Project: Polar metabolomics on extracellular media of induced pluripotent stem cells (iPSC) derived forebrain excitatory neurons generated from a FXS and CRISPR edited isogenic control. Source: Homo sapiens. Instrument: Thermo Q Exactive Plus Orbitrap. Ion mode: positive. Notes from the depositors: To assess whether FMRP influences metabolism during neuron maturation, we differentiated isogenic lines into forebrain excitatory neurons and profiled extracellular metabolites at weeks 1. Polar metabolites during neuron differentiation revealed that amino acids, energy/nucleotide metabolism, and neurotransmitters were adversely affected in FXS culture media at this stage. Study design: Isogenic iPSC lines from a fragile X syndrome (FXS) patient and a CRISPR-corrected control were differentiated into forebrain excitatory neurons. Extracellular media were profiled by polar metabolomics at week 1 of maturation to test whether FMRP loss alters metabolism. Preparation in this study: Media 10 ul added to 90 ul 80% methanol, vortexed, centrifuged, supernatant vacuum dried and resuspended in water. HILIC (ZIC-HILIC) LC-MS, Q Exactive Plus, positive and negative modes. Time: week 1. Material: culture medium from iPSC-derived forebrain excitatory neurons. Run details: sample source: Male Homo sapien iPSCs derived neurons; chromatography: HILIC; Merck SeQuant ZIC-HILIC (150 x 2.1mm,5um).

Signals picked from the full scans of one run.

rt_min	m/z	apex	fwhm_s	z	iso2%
11.73	274.057	2.9e4	71	-	-
11.73	185.128	2.4e4	68	-	-
11.73	170.129	2.2e4	16	-	-
11.73	163.033	2.1e4	22	-	-
11.73	177.061	2.1e4	12	-	-
11.73	170.925	1.9e4	12	-	-
11.75	96.958	8.9e4	78	-	-
11.75	118.074	3.5e4	30	-	-
11.75	150.066	2.1e4	9	-	-
11.78	107.049	2.3e4	22	-	-
11.78	196.169	2.1e4	9	-	-
11.78	199.041	1.9e4	20	-	-
11.80	95.086	3.1e4	119	-	-
11.80	187.108	3.0e4	71	-	-
11.80	188.942	2.7e4	22	-	-
11.80	200.041	2.3e4	16	-	-
11.80	164.107	2.1e4	45	-	-
11.80	188.107	1.9e4	12	-	-
11.80	77.071	1.9e4	13	-	-
11.80	74.118	1.8e4	10	-	-
11.82	74.099	7.4e4	33	-	-
11.82	212.105	3.9e4	15	-	-
11.82	135.077	3.1e4	33	-	-
11.82	213.123	2.4e4	48	-	-
11.85	113.035	2.3e4	23	-	-
11.85	160.133	2.0e4	9	-	-
11.85	97.085	1.9e4	17	-	-
11.87	260.912	4.5e4	73	-	-
11.87	203.956	3.5e4	74	-	-
11.87	219.989	3.2e4	65	-	-
11.87	154.948	2.8e4	49	-	-
11.87	85.051	2.8e4	9	-	-
11.87	153.066	2.6e4	9	-	-
11.87	139.098	2.3e4	9	-	-
11.87	81.070	2.0e4	10	-	-
11.87	117.139	1.8e4	22	-	-
11.90	155.081	4.1e4	96	-	-
11.90	189.135	3.2e4	15	-	-
11.90	291.640	2.8e4	17	-	-
11.90	159.100	2.5e4	38	-	-
11.90	108.081	2.1e4	22	-	-
11.90	263.146	2.1e4	16	-	-
11.92	168.946	3.1e4	65	-	-
11.92	115.055	2.0e4	26	-	-
11.92	150.128	1.8e4	16	-	-
11.95	95.061	4.3e5	52	-	-
11.95	189.123	2.6e4	67	-	-
11.95	140.997	2.4e4	41	-	-
11.95	398.264	2.0e4	12	-	-
11.95	119.093	1.7e4	15	-	-
11.97	131.086	4.4e5	58	-	-
11.97	136.950	9.1e4	74	-	-
11.97	118.082	8.4e4	25	-	-
11.97	194.137	3.0e4	148	-	-
11.97	147.065	2.4e4	42	-	-
11.99	75.103	2.5e4	15	-	-
11.99	195.113	2.2e4	30	-	-
11.99	107.049	2.1e4	36	-	-
11.99	285.181	1.7e4	10	-	-
11.99	187.144	1.6e4	16	-	-
12.02	88.073	2.6e4	46	-	-
12.02	187.108	2.4e4	17	-	-
12.02	183.113	2.0e4	23	-	-
12.04	164.930	1.1e5	77	-	-
12.04	171.138	3.3e4	124	-	-
12.04	74.103	2.9e4	26	-	-
12.04	286.237	2.5e4	29	-	-
12.04	244.902	2.4e4	30	-	-
12.04	188.107	2.2e4	25	-	-
12.04	200.201	2.1e4	29	-	-
12.04	126.128	2.0e4	16	-	-
12.07	223.955	5.5e4	76	-	-
12.07	220.920	4.8e4	70	-	-
12.07	257.148	3.0e4	67	-	-
12.07	190.134	2.7e4	23	-	-
12.09	124.041	1.7e5	63	-	-
12.09	74.099	8.2e4	6	-	-
12.09	290.034	3.9e4	73	-	-
12.09	212.105	3.8e4	6	-	-
12.09	208.170	3.3e4	140	-	-
12.09	167.082	2.6e4	26	-	-
12.09	134.081	2.6e4	13	-	-
12.09	106.051	2.3e4	13	-	-
12.09	234.149	2.2e4	17	-	-
12.09	170.925	2.2e4	20	-	-
12.09	126.103	2.1e4	13	-	-
12.09	300.905	1.7e4	12	-	-
12.12	141.051	2.5e5	99	-	-
12.12	186.944	1.3e5	76	-	-
12.12	149.071	2.9e4	75	-	-
12.12	183.028	2.6e4	30	-	-
12.12	169.072	2.0e4	26	-	-
12.12	132.056	1.9e4	12	-	-
12.14	155.082	3.1e4	28	-	-
12.14	198.906	2.9e4	67	-	-
12.14	170.093	2.3e4	16	-	-
12.14	117.960	2.3e4	10	-	-
12.14	274.910	2.2e4	15	-	-
12.14	240.170	1.9e4	6	-	-
12.16	120.093	2.8e4	16	-	-
